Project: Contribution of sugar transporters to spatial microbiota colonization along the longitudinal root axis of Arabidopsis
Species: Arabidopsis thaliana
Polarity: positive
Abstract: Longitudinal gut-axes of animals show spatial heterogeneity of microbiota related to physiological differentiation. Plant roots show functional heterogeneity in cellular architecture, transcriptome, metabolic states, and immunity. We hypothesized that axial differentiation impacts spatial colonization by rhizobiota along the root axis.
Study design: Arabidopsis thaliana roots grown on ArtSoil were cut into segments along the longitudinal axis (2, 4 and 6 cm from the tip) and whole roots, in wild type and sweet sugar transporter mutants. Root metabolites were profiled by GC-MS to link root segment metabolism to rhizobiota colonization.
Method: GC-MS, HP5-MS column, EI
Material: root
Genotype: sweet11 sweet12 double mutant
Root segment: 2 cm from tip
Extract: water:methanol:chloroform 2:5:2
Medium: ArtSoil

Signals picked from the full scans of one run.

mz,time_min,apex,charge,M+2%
207.0,13.07,4.3e3,1,-
295.1,13.07,3.0e3,-,-
281.0,13.07,2.5e3,1,27
369.1,13.07,1.9e3,1,-
296.0,13.07,1.3e3,-,-
222.0,13.08,2.2e3,-,-
223.0,13.08,1.1e3,-,-
341.0,13.08,1.6e3,1,-
106.0,13.09,1.8e3,-,-
173.1,13.09,2.1e3,-,-
157.0,13.09,1.6e3,-,-
269.0,13.09,1.5e3,1,-
197.1,13.13,3.5e3,-,-
285.2,13.17,1.2e3,-,-
416.1,13.18,1.9e3,-,-
430.1,13.20,1.6e3,1,27
299.0,13.23,2.2e3,1,-
115.0,13.25,7.3e3,-,-
83.0,13.25,2.0e3,-,-
223.0,13.25,1.6e3,1,-
239.0,13.25,1.6e3,-,-
110.9,13.25,1.1e3,-,-
116.1,13.25,7.5e3,-,-
202.1,13.25,7.4e3,-,-
200.1,13.25,7.2e3,-,-
132.0,13.25,6.9e3,-,-
172.0,13.25,6.7e3,-,-
306.1,13.25,6.7e3,-,-
158.0,13.25,6.3e3,-,-
278.1,13.25,6.2e3,-,-
305.1,13.25,6.1e3,-,-
244.1,13.25,6.0e3,-,-
114.0,13.25,5.2e3,-,-
255.1,13.25,4.8e3,-,-
260.1,13.25,4.5e3,-,-
145.0,13.25,3.9e3,-,-
231.1,13.25,3.6e3,-,-
135.0,13.25,3.3e3,-,-
201.0,13.25,3.1e3,-,-
84.0,13.25,3.0e3,-,-
257.1,13.25,2.7e3,-,-
160.0,13.25,2.6e3,-,-
213.1,13.25,2.6e3,-,-
226.1,13.25,2.5e3,-,-
222.0,13.25,2.4e3,-,-
99.0,13.25,2.3e3,-,-
98.0,13.25,1.9e3,-,-
271.1,13.25,1.9e3,-,-
256.0,13.25,1.7e3,-,-
293.0,13.25,1.7e3,-,-
436.2,13.25,1.5e3,1,-
247.0,13.25,1.5e3,-,-
276.1,13.25,1.3e3,-,-
262.0,13.25,1.2e3,-,-
113.0,13.26,9.5e3,-,-
301.1,13.26,9.3e3,1,19
230.1,13.26,9.0e3,-,-
72.1,13.26,8.7e3,-,-
221.1,13.26,8.6e3,-,-
419.2,13.26,7.8e3,1,24
245.1,13.26,7.3e3,-,-
291.1,13.26,6.7e3,-,-
214.1,13.26,5.7e3,-,-
346.2,13.26,5.7e3,-,-
89.0,13.26,5.4e3,-,-
434.2,13.26,5.1e3,-,-
288.1,13.26,4.7e3,1,20
330.1,13.26,4.7e3,-,-
175.1,13.26,4.6e3,-,-
174.1,13.26,4.6e3,-,-
112.1,13.26,4.5e3,-,-
102.0,13.26,4.5e3,-,-
143.0,13.26,4.4e3,-,-
187.0,13.26,4.4e3,-,-
212.1,13.26,4.2e3,-,-
246.1,13.26,3.7e3,-,-
140.0,13.26,3.7e3,-,-
347.1,13.26,3.5e3,1,9
215.1,13.26,3.3e3,-,-
161.0,13.26,3.3e3,-,-
331.1,13.26,2.9e3,-,-
292.1,13.26,2.9e3,-,-
142.0,13.26,2.9e3,-,-
163.0,13.26,2.8e3,1,-
159.0,13.26,2.8e3,-,-
87.0,13.26,2.6e3,-,-
173.1,13.26,2.6e3,-,-
153.0,13.26,2.5e3,-,-
170.0,13.26,2.4e3,-,-
144.0,13.26,2.2e3,-,-
88.0,13.26,2.1e3,-,-
81.0,13.26,1.7e3,-,-
185.0,13.26,1.7e3,-,-
141.0,13.26,1.7e3,-,-
248.0,13.26,1.7e3,-,-
261.1,13.26,1.6e3,-,-
242.0,13.26,1.5e3,-,-
315.1,13.26,1.4e3,-,-
407.1,13.26,1.3e3,-,-
240.0,13.26,1.3e3,-,-
272.1,13.26,1.2e3,-,-
90.0,13.26,1.2e3,-,-
333.1,13.26,6.6e3,-,-
422.2,13.26,6.3e3,1,20
154.1,13.26,5.0e3,-,-
334.1,13.26,3.6e3,1,9
279.1,13.26,3.6e3,1,-
177.0,13.26,2.7e3,-,-
395.1,13.26,2.5e3,1,30
435.2,13.26,2.5e3,-,-
176.0,13.26,1.6e3,-,-
232.0,13.26,1.6e3,-,-
169.0,13.26,1.2e3,-,-
171.0,13.26,8.9e3,-,-
151.0,13.26,1.8e3,-,-
93.0,13.27,1.7e3,-,-
257.1,13.30,2.3e3,-,-
271.1,13.37,1.4e3,1,-
295.0,13.38,1.8e3,1,-
305.1,13.39,1.3e3,-,-
205.1,13.42,2.8e3,-,-
118.0,13.42,2.8e3,-,-
116.1,13.42,8.2e3,-,-
101.0,13.42,3.8e3,-,-
161.0,13.43,3.0e3,-,-
88.0,13.43,1.5e3,-,-
304.0,13.44,1.3e3,-,-
297.1,13.46,1.6e3,1,-
266.9,13.46,1.2e3,-,-
259.1,13.49,5.3e3,1,16
349.2,13.49,4.2e3,1,16
187.0,13.50,1.3e3,-,-
171.0,13.51,9.7e3,-,-
186.0,13.51,3.8e3,-,-
307.1,13.51,5.9e3,1,15
319.1,13.51,5.2e3,-,-
294.0,13.51,1.9e3,1,-
189.0,13.52,4.6e3,-,-
293.1,13.52,3.9e3,-,-
395.2,13.52,3.2e3,1,10
393.1,13.52,2.4e3,-,-
320.1,13.52,2.1e3,-,-
277.1,13.52,1.5e3,-,-
322.1,13.52,1.5e3,-,-
394.2,13.52,6.3e3,-,-
305.1,13.52,2.8e3,-,-
117.0,13.52,6.8e3,-,-
306.1,13.52,1.9e3,-,-
511.2,13.52,1.8e3,1,-
430.2,13.52,1.5e3,1,-
225.0,13.52,1.4e3,-,-
266.0,13.52,1.2e3,-,-
315.1,13.53,6.6e3,1,-
445.2,13.53,5.1e3,1,24
370.1,13.53,4.7e3,1,19
328.1,13.53,2.9e3,-,-
387.1,13.53,2.9e3,1,-
256.0,13.53,2.7e3,-,-
373.0,13.53,2.0e3,-,-
389.1,13.53,1.6e3,1,-
285.0,13.53,1.4e3,1,-
341.0,13.53,2.6e3,1,-
314.0,13.53,1.8e3,-,-
241.0,13.53,1.7e3,-,-
85.0,13.55,3.2e3,-,-
185.0,13.55,1.4e3,-,-
92.0,13.55,1.1e3,-,-
112.0,13.55,4.4e3,-,-
102.0,13.55,3.5e3,-,-
200.0,13.55,2.5e3,-,-
99.0,13.55,2.4e3,-,-
329.1,13.55,2.2e3,-,-
190.0,13.55,2.1e3,-,-
68.0,13.55,1.3e3,-,-
82.0,13.55,1.2e3,-,-
176.0,13.55,1.1e3,-,-
72.1,13.56,9.1e3,-,-
216.1,13.56,8.8e3,-,-
244.1,13.56,8.0e3,-,-
228.1,13.56,7.9e3,-,-
101.0,13.56,7.2e3,-,-
83.1,13.56,7.1e3,-,-
344.2,13.56,6.8e3,-,-
272.1,13.56,6.6e3,-,-
140.0,13.56,6.3e3,-,-
173.0,13.56,5.9e3,-,-
154.1,13.56,5.8e3,-,-
84.0,13.56,5.4e3,-,-
172.0,13.56,5.0e3,-,-
211.0,13.56,4.3e3,-,-
144.0,13.56,4.1e3,-,-
61.0,13.56,3.6e3,-,-
183.0,13.56,2.8e3,-,-
213.1,13.56,2.5e3,-,-
87.0,13.56,2.4e3,-,-
141.0,13.56,2.4e3,-,-
259.1,13.56,2.4e3,-,-
153.0,13.56,2.3e3,-,-
214.1,13.56,2.2e3,-,-
90.0,13.56,2.1e3,-,-
171.1,13.56,2.1e3,-,-
160.0,13.56,1.8e3,-,-
255.0,13.56,1.8e3,-,-
162.0,13.56,1.6e3,-,-
150.9,13.56,1.5e3,-,-
239.0,13.56,1.3e3,-,-
161.0,13.56,1.1e3,-,-
146.1,13.56,7.8e3,-,-
113.0,13.56,6.2e3,-,-
258.1,13.56,5.2e3,-,-
231.1,13.56,4.9e3,-,-
291.1,13.56,4.9e3,-,-
202.1,13.56,3.5e3,-,-
86.0,13.56,3.3e3,-,-
345.1,13.56,3.1e3,-,-
174.0,13.56,3.1e3,-,-
167.0,13.56,2.9e3,-,-
150.0,13.56,2.9e3,-,-
98.0,13.56,2.9e3,-,-
119.0,13.56,2.6e3,-,-
70.0,13.56,2.5e3,-,-
212.0,13.56,1.8e3,-,-
240.0,13.56,1.3e3,-,-
167.9,13.56,1.2e3,-,-
304.1,13.56,1.2e3,-,-
221.0,13.56,4.2e3,1,21
143.0,13.56,3.7e3,-,-
135.0,13.56,2.7e3,-,-
118.0,13.56,2.3e3,-,-
89.0,13.56,2.0e3,-,-
346.1,13.56,1.7e3,-,-
66.9,13.56,1.7e3,-,-
81.0,13.56,1.3e3,-,-
182.0,13.56,1.3e3,-,-
170.0,13.56,1.1e3,-,-
163.0,13.57,2.1e3,-,-
319.1,13.57,1.9e3,-,-
215.0,13.57,1.8e3,-,-
177.0,13.57,1.3e3,-,-
191.1,13.57,9.8e3,1,13
169.0,13.57,3.4e3,-,-
331.1,13.57,2.3e3,1,-
318.1,13.57,1.7e3,-,-
271.0,13.57,1.2e3,-,-
305.1,13.58,9.6e3,1,-
317.1,13.58,1.5e3,-,-
253.0,13.58,2.4e3,-,-
307.1,13.62,3.0e3,1,-
277.1,13.62,2.0e3,1,-
333.1,13.62,3.2e3,1,24
208.0,13.64,1.2e3,-,-
152.0,13.65,1.9e3,-,-
317.1,13.68,3.7e3,-,-
103.9,13.68,1.5e3,-,-
201.1,13.68,2.8e3,-,-
247.1,13.68,2.5e3,-,-
318.1,13.68,1.4e3,-,-
140.0,13.68,1.4e3,-,-
220.0,13.68,1.1e3,-,-
188.0,13.69,2.7e3,-,-
299.0,13.69,2.0e3,-,-
251.0,13.69,1.7e3,-,-
221.0,13.69,4.5e3,-,-
257.1,13.69,3.7e3,1,19
205.0,13.69,1.9e3,-,-
333.1,13.69,1.7e3,1,-
307.1,13.69,1.3e3,-,-
172.0,13.69,1.1e3,-,-
292.1,13.70,5.8e3,1,19
305.0,13.70,1.3e3,-,-
174.0,13.74,1.7e3,-,-
276.0,13.74,1.2e3,-,-
106.0,13.81,1.4e3,-,-
121.0,13.81,1.1e3,-,-
119.9,13.82,1.2e3,-,-
214.0,13.82,1.4e3,-,-
172.0,13.84,2.4e3,-,-
218.0,13.84,1.6e3,-,-
219.1,13.84,1.3e3,-,-
154.0,13.84,1.1e3,-,-
82.0,13.84,1.1e3,-,-
244.1,13.84,5.5e3,-,-
245.1,13.84,1.7e3,-,-
156.0,13.84,1.6e3,-,-
128.1,13.85,6.3e3,-,-
258.1,13.85,3.2e3,1,-
186.0,13.85,1.4e3,-,-
392.1,13.85,1.6e3,1,28
302.0,13.85,1.2e3,-,-
106.0,13.85,1.4e3,-,-
255.0,13.87,1.1e3,-,-
343.0,13.88,2.6e3,1,-
267.0,13.88,2.8e3,-,-
324.9,13.88,2.2e3,1,-
403.0,13.88,1.6e3,1,23
207.0,13.89,7.5e3,1,18
431.1,13.89,7.5e3,1,14
281.0,13.89,7.3e3,1,22
401.0,13.89,4.2e3,1,-
295.1,13.89,2.4e3,1,-
458.9,13.89,1.8e3,-,-
476.1,13.89,1.3e3,-,-
265.0,13.89,1.2e3,-,-
415.0,13.89,1.2e3,1,-
341.0,13.89,9.3e3,1,-
475.0,13.89,1.9e3,1,-
326.9,13.89,1.7e3,-,-
118.0,13.91,2.1e3,-,-
227.0,13.92,1.2e3,-,-
299.0,13.92,2.3e3,1,-
246.0,13.92,1.8e3,-,-
270.0,13.92,1.2e3,-,-
315.0,13.92,1.1e3,1,-
305.0,13.93,1.3e3,1,21
370.1,13.95,1.4e3,1,26
193.0,13.95,2.5e3,1,-
355.0,13.95,1.2e3,1,-
174.0,13.97,1.9e3,-,-
203.0,13.97,1.1e3,-,-
199.0,13.97,1.3e3,-,-
217.1,13.97,6.5e3,-,-
142.0,13.97,3.4e3,-,-
218.0,13.97,2.2e3,-,-
157.1,13.99,3.9e3,1,22
256.0,13.99,1.6e3,-,-
117.0,14.00,6.2e3,-,-
292.1,14.00,3.4e3,-,-
293.0,14.00,1.3e3,-,-
333.1,14.00,5.3e3,1,-
245.0,14.00,1.8e3,-,-
232.0,14.00,1.7e3,-,-
141.0,14.00,1.7e3,-,-
219.0,14.00,1.6e3,-,-
163.0,14.00,1.5e3,-,-
129.0,14.01,6.7e3,-,-
143.0,14.01,3.5e3,-,-
185.0,14.01,3.1e3,-,-
229.0,14.01,2.8e3,-,-
189.0,14.01,2.4e3,-,-
190.0,14.01,1.6e3,-,-
98.9,14.01,1.6e3,-,-
171.0,14.01,1.4e3,-,-
111.0,14.01,1.4e3,-,-
201.0,14.01,1.3e3,-,-
233.0,14.01,1.3e3,-,-
244.0,14.01,1.1e3,-,-
305.1,14.01,9.1e3,1,22
183.0,14.01,8.8e3,-,-
257.1,14.01,8.5e3,1,27
221.1,14.01,6.8e3,1,16
67.0,14.01,4.2e3,-,-
303.1,14.01,3.0e3,-,-
115.0,14.01,2.8e3,-,-
301.1,14.01,2.7e3,1,-
319.1,14.01,2.7e3,1,25
215.0,14.01,2.5e3,-,-
151.0,14.01,1.5e3,-,-
331.0,14.01,1.3e3,-,-
304.0,14.01,1.1e3,-,-
133.0,14.01,8.5e3,-,-
231.1,14.01,5.8e3,-,-
285.0,14.01,3.0e3,1,-
168.9,14.01,1.1e3,-,-
242.2,14.07,6.2e3,1,-
262.1,14.07,1.8e3,-,-
116.0,14.08,2.8e3,-,-
256.1,14.08,1.4e3,-,-
257.1,14.08,1.6e3,-,-
81.0,14.08,1.1e3,-,-
132.0,14.08,7.3e3,-,-
160.1,14.08,6.5e3,1,9
129.0,14.08,5.9e3,-,-
145.0,14.08,3.9e3,-,-
146.1,14.08,3.7e3,-,-
346.2,14.08,2.4e3,-,-
201.0,14.08,1.9e3,-,-
300.1,14.08,1.2e3,-,-
241.1,14.08,1.1e3,-,-
144.0,14.09,1.4e3,-,-
204.0,14.09,2.4e3,-,-
98.0,14.09,1.4e3,-,-
217.0,14.09,7.8e3,-,-
218.1,14.10,2.4e3,-,-
191.0,14.10,2.5e3,-,-
194.0,14.10,2.0e3,-,-
225.0,14.10,1.1e3,-,-
118.1,14.11,7.1e3,-,-
193.0,14.11,1.6e3,-,-
231.0,14.11,1.5e3,-,-
178.0,14.11,1.1e3,-,-
209.1,14.11,6.1e3,1,-
224.1,14.11,5.4e3,1,16
179.0,14.11,1.7e3,-,-
334.0,14.11,1.1e3,-,-
119.0,14.11,2.5e3,-,-
219.0,14.11,1.5e3,-,-
333.1,14.12,3.2e3,-,-
292.1,14.12,3.0e3,1,20
305.1,14.12,1.2e3,-,-
174.1,14.20,4.4e3,-,-
